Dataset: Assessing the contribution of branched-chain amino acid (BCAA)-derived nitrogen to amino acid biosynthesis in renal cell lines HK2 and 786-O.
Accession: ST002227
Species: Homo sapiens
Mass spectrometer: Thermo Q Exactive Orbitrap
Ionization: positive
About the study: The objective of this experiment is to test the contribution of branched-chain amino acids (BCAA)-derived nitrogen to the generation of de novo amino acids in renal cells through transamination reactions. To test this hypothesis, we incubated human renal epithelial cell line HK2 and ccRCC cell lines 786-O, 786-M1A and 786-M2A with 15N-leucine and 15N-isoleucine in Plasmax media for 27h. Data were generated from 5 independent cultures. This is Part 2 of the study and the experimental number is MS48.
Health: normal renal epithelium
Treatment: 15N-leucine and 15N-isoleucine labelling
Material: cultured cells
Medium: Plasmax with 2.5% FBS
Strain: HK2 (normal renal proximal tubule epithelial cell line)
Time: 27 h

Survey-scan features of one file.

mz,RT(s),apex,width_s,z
618.943,1024,1.2e5,18,-
116.001,1024,1.1e5,185,-
183.101,1024,9.8e4,194,-
304.229,1024,9.0e4,167,-
236.112,1025,2.5e5,199,-
316.187,1025,2.5e5,185,-
160.180,1025,2.3e5,199,-
706.791,1025,1.2e5,11,-
463.145,1025,8.9e4,177,-
332.004,1027,4.0e5,369,-
130.966,1027,1.1e5,105,-
619.069,1027,9.2e4,10,-
332.161,1027,8.9e4,66,-
181.122,1027,8.8e4,141,-
346.030,1028,4.0e5,201,1
706.934,1028,1.0e5,15,-
260.185,1028,9.5e4,189,-
143.039,1029,3.7e5,113,-
325.176,1029,1.5e5,47,-
98.984,1030,8.4e5,6,-
166.046,1032,1.1e5,155,-
618.444,1033,1.1e5,13,-
98.984,1034,8.1e5,8,-
306.253,1034,2.2e5,195,-
618.197,1034,1.1e5,14,-
228.006,1037,1.3e5,10,-
137.983,1038,5.7e5,15,-
96.957,1038,3.5e5,15,-
122.006,1038,1.2e5,10,-
179.010,1038,9.1e4,9,-
256.058,1039,5.6e5,11,-
177.976,1039,1.3e5,8,-
121.966,1039,1.2e5,123,-
273.300,1039,1.0e5,193,-
154.946,1039,9.5e4,9,-
215.124,1041,6.7e5,65,-
203.955,1041,6.4e5,11,-
136.949,1041,6.4e5,66,-
142.948,1041,5.5e5,15,-
166.974,1041,5.4e5,18,-
